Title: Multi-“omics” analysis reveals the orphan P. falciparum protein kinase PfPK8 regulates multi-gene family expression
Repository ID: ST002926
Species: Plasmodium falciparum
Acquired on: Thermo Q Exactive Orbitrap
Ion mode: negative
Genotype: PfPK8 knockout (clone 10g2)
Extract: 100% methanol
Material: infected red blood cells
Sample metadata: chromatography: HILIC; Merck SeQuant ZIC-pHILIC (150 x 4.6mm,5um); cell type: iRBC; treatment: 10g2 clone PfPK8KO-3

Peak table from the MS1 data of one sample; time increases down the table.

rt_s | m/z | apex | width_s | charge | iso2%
1241 | 112.994 | 1.6e5 | 3 | - | -
1243 | 140.978 | 6.6e4 | 266 | - | -
1244 | 112.976 | 1.4e5 | 10 | - | -
1249 | 122.968 | 1.1e5 | 277 | - | -
1250 | 152.927 | 7.2e4 | 289 | - | -
1250 | 98.967 | 5.3e4 | 11 | - | -
1252 | 90.971 | 1.4e5 | 46 | - | -
1252 | 112.979 | 9.5e4 | 7 | - | -
1257 | 112.977 | 1.5e5 | 12 | - | -
1263 | 98.967 | 5.4e4 | 10 | - | -
1263 | 427.106 | 5.4e4 | 32 | - | -
1264 | 112.992 | 1.2e5 | 23 | - | -
1266 | 239.102 | 8.7e4 | 32 | 1 | -
1267 | 112.998 | 8.4e4 | 7 | - | -
1267 | 329.135 | 5.3e4 | 30 | - | -
1268 | 112.976 | 1.6e5 | 6 | - | -
1268 | 417.236 | 5.6e4 | 13 | - | -
1271 | 112.994 | 1.9e5 | 23 | - | -
1271 | 405.127 | 8.8e4 | 34 | - | -
1274 | 201.136 | 1.3e5 | 13 | 1 | -
1276 | 96.960 | 5.2e5 | 56 | - | -
1276 | 238.891 | 2.5e5 | 13 | - | -
1281 | 112.977 | 1.5e5 | 7 | - | -
1287 | 89.024 | 2.0e5 | 75 | - | -
1288 | 187.145 | 8.1e4 | 12 | - | -
1289 | 249.146 | 2.8e5 | 11 | 1 | -
1289 | 128.072 | 9.9e4 | 13 | - | -
1297 | 112.977 | 1.6e5 | 23 | - | -
1304 | 112.977 | 1.9e5 | 11 | - | -
1308 | 112.997 | 7.1e4 | 5 | - | -
1309 | 89.024 | 1.9e5 | 22 | - | -
1309 | 98.967 | 5.2e4 | 8 | - | -
1313 | 90.971 | 1.8e5 | 55 | - | -
1313 | 132.984 | 7.0e4 | 86 | - | -
1319 | 96.969 | 5.0e5 | 10 | - | -
1319 | 96.960 | 3.6e5 | 28 | - | -
1319 | 131.083 | 1.8e5 | 14 | 1 | -
1319 | 112.994 | 1.6e5 | 7 | - | -
1319 | 189.073 | 1.4e5 | 13 | 1 | 16
1319 | 229.066 | 5.1e4 | 11 | 1 | -
1321 | 89.024 | 2.0e5 | 21 | - | -
1323 | 112.977 | 1.4e5 | 11 | - | -
1329 | 96.969 | 4.6e5 | 5 | - | -
1329 | 148.962 | 7.0e4 | 85 | - | -
1331 | 112.977 | 1.4e5 | 12 | - | -
1331 | 156.944 | 1.4e5 | 158 | - | -
1331 | 112.996 | 1.2e5 | 3 | - | -
1334 | 112.993 | 1.6e5 | 8 | - | -
1334 | 176.942 | 9.1e4 | 163 | - | -
1337 | 112.994 | 1.6e5 | 3 | - | -
1340 | 96.969 | 4.8e5 | 13 | - | -
1340 | 222.915 | 6.8e4 | 146 | - | -
1343 | 180.958 | 9.0e4 | 151 | - | -
1345 | 136.949 | 1.1e5 | 280 | - | -
1346 | 112.994 | 2.0e5 | 7 | - | -
1348 | 140.966 | 1.7e5 | 169 | - | -
1349 | 89.024 | 2.2e5 | 19 | - | -
1353 | 112.977 | 1.7e5 | 11 | - | -
1355 | 514.326 | 3.3e5 | 24 | - | -
1355 | 488.309 | 6.0e4 | 23 | - | -
1356 | 243.082 | 1.1e5 | 24 | 1 | -
1358 | 203.089 | 4.0e5 | 22 | 1 | 15
1358 | 96.960 | 3.0e5 | 22 | - | -
1358 | 145.086 | 5.3e4 | 3 | - | -
1358 | 245.055 | 5.1e4 | 16 | - | -
1359 | 219.066 | 2.0e5 | 21 | 1 | -
1359 | 112.994 | 2.0e5 | 11 | - | -
1359 | 370.234 | 9.0e4 | 22 | - | -
1360 | 331.184 | 4.0e5 | 14 | 1 | 14
1360 | 185.091 | 3.6e5 | 16 | 1 | -
1360 | 265.057 | 2.5e5 | 17 | - | -
1360 | 313.186 | 2.4e5 | 11 | 1 | -
1360 | 164.035 | 1.8e5 | 35 | - | -
1360 | 229.081 | 1.7e5 | 14 | 1 | -
1360 | 347.161 | 1.3e5 | 13 | 1 | -
1360 | 257.151 | 1.2e5 | 24 | 1 | -
1360 | 371.177 | 1.1e5 | 16 | 1 | 20
1360 | 265.046 | 1.1e5 | 21 | - | -
1360 | 459.279 | 8.6e4 | 9 | 1 | 19
1360 | 387.152 | 5.7e4 | 12 | - | -
1360 | 251.063 | 5.6e4 | 17 | - | -
1360 | 329.160 | 5.1e4 | 10 | - | -
1360 | 499.272 | 5.1e4 | 10 | 1 | -
1361 | 181.072 | 2.7e5 | 23 | 1 | -
1361 | 487.306 | 2.0e5 | 24 | - | -
1361 | 740.497 | 1.7e5 | 20 | 1 | 8
1361 | 713.474 | 1.1e5 | 19 | 1 | 45
1361 | 515.328 | 9.5e4 | 24 | 1 | -
1361 | 327.177 | 7.3e4 | 15 | 1 | -
1361 | 353.178 | 5.6e4 | 14 | - | -
1361 | 154.062 | 5.3e4 | 18 | - | -
1363 | 411.148 | 9.7e4 | 15 | 1 | -
1363 | 489.303 | 7.1e4 | 23 | - | -
1363 | 369.251 | 5.9e4 | 22 | 1 | -
1369 | 285.037 | 6.4e4 | 23 | - | -
1370 | 96.969 | 4.6e5 | 19 | - | -
1372 | 112.978 | 1.8e5 | 23 | - | -
1373 | 96.960 | 2.3e5 | 4 | - | -
1376 | 112.994 | 1.7e5 | 8 | - | -
1381 | 112.992 | 1.3e5 | 13 | - | -
1381 | 152.927 | 5.8e4 | 44 | - | -
1381 | 222.915 | 5.5e4 | 40 | - | -
1383 | 89.024 | 2.2e5 | 17 | - | -
1386 | 96.960 | 2.2e5 | 9 | - | -
1386 | 112.979 | 1.1e5 | 22 | - | -
1386 | 112.975 | 9.7e4 | 7 | - | -
1388 | 96.969 | 4.6e5 | 4 | - | -
1388 | 96.960 | 2.6e5 | 20 | - | -
1388 | 140.966 | 1.4e5 | 45 | - | -
1388 | 132.984 | 6.5e4 | 44 | - | -
1388 | 136.940 | 6.3e4 | 43 | - | -
1390 | 136.949 | 9.8e4 | 41 | - | -
1390 | 112.975 | 8.7e4 | 11 | - | -
1390 | 158.944 | 5.6e4 | 37 | - | -
1391 | 96.969 | 4.3e5 | 4 | - | -
1391 | 90.971 | 1.5e5 | 40 | - | -
1391 | 180.958 | 7.2e4 | 39 | - | -
1396 | 176.942 | 7.2e4 | 40 | - | -
1397 | 156.944 | 1.2e5 | 43 | - | -
1397 | 148.962 | 7.0e4 | 43 | 1 | -
1401 | 96.969 | 4.0e5 | 12 | - | -
1404 | 89.024 | 2.2e5 | 12 | - | -
1408 | 96.969 | 3.9e5 | 33 | - | -
1412 | 89.024 | 2.2e5 | 6 | - | -
1412 | 112.996 | 1.2e5 | 8 | - | -
1412 | 112.999 | 5.5e4 | 19 | - | -
1413 | 173.092 | 7.4e4 | 7 | - | -
1417 | 89.024 | 2.4e5 | 11 | - | -
1417 | 173.082 | 6.7e4 | 13 | - | -
1419 | 174.108 | 5.1e5 | 19 | - | -
1419 | 271.083 | 1.3e5 | 26 | - | -
1420 | 112.976 | 1.8e5 | 8 | - | -
1420 | 173.088 | 1.4e5 | 6 | 1 | -
1420 | 173.117 | 1.2e5 | 8 | - | -
1420 | 543.304 | 9.7e4 | 14 | - | -
1420 | 695.439 | 7.6e4 | 12 | 1 | -
1420 | 173.124 | 6.5e4 | 10 | - | -
1420 | 565.286 | 5.8e4 | 14 | 1 | -
1421 | 347.216 | 5.1e5 | 15 | 1 | -
1421 | 521.328 | 2.7e5 | 12 | 1 | -
1421 | 445.191 | 1.0e5 | 16 | 1 | -
1422 | 369.201 | 3.5e5 | 16 | 1 | -
1422 | 251.094 | 5.7e4 | 24 | - | -
1423 | 174.101 | 9.4e4 | 18 | - | -
1423 | 156.078 | 7.8e4 | 18 | - | -
1423 | 257.087 | 6.5e4 | 25 | - | -
1423 | 619.302 | 6.4e4 | 15 | - | -
1424 | 112.979 | 1.4e5 | 25 | - | -
1424 | 385.166 | 7.8e4 | 18 | 1 | -
1424 | 293.065 | 6.9e4 | 28 | - | -
1425 | 213.085 | 2.8e5 | 26 | 1 | 16
1425 | 229.062 | 1.7e5 | 25 | - | -
1425 | 211.060 | 9.6e4 | 23 | 1 | -
1425 | 235.079 | 8.9e4 | 29 | - | -
1425 | 178.060 | 8.8e4 | 26 | - | -
1426 | 89.024 | 2.3e5 | 10 | - | -
1426 | 253.077 | 1.0e5 | 30 | 1 | -
1426 | 112.996 | 7.9e4 | 6 | - | -
1432 | 90.971 | 1.3e5 | 6 | - | -
1432 | 112.972 | 5.4e4 | 31 | - | -
1434 | 112.993 | 2.0e5 | 30 | - | -
1442 | 96.970 | 4.0e5 | 88 | - | -
1442 | 94.993 | 1.0e5 | 57 | - | -
1449 | 90.971 | 1.5e5 | 11 | - | -
1453 | 176.942 | 5.8e4 | 110 | - | -
1454 | 112.977 | 1.9e5 | 12 | - | -
1456 | 136.949 | 6.7e4 | 112 | - | -
1460 | 89.024 | 2.2e5 | 8 | - | -
1460 | 112.993 | 2.0e5 | 12 | - | -
1462 | 90.971 | 1.6e5 | 9 | - | -
1463 | 118.942 | 7.4e4 | 120 | - | -
1464 | 94.993 | 1.1e5 | 107 | - | -
1467 | 89.024 | 2.3e5 | 8 | - | -
1467 | 112.977 | 1.9e5 | 12 | - | -
1479 | 112.977 | 1.9e5 | 9 | - | -
1483 | 112.995 | 1.9e5 | 8 | - | -
1484 | 112.979 | 1.1e5 | 6 | - | -
1486 | 112.977 | 1.8e5 | 12 | - | -
1491 | 89.024 | 2.5e5 | 22 | - | -
1492 | 112.997 | 8.1e4 | 9 | - | -
1494 | 112.994 | 1.9e5 | 4 | - | -
1495 | 89.024 | 2.2e5 | 5 | - | -
1495 | 112.972 | 5.5e4 | 6 | - | -
1496 | 91.022 | 6.0e4 | 605 | - | -
1499 | 148.962 | 7.3e4 | 109 | - | -
1500 | 90.971 | 1.7e5 | 25 | - | -
1500 | 132.984 | 6.9e4 | 111 | - | -
1501 | 136.940 | 5.5e4 | 112 | - | -
1502 | 112.994 | 1.7e5 | 15 | - | -
1505 | 112.979 | 1.4e5 | 15 | 1 | -
1505 | 120.972 | 5.1e4 | 130 | - | -
1508 | 112.974 | 7.1e4 | 6 | - | -
1513 | 112.977 | 1.9e5 | 15 | - | -
1525 | 89.024 | 2.4e5 | 29 | - | -
1525 | 112.994 | 2.2e5 | 11 | - | -
1530 | 90.971 | 1.5e5 | 8 | - | -
1533 | 89.024 | 2.3e5 | 16 | - | -
1533 | 112.977 | 1.7e5 | 19 | - | -
1545 | 156.944 | 1.6e5 | 120 | - | -
1547 | 112.996 | 1.3e5 | 5 | - | -
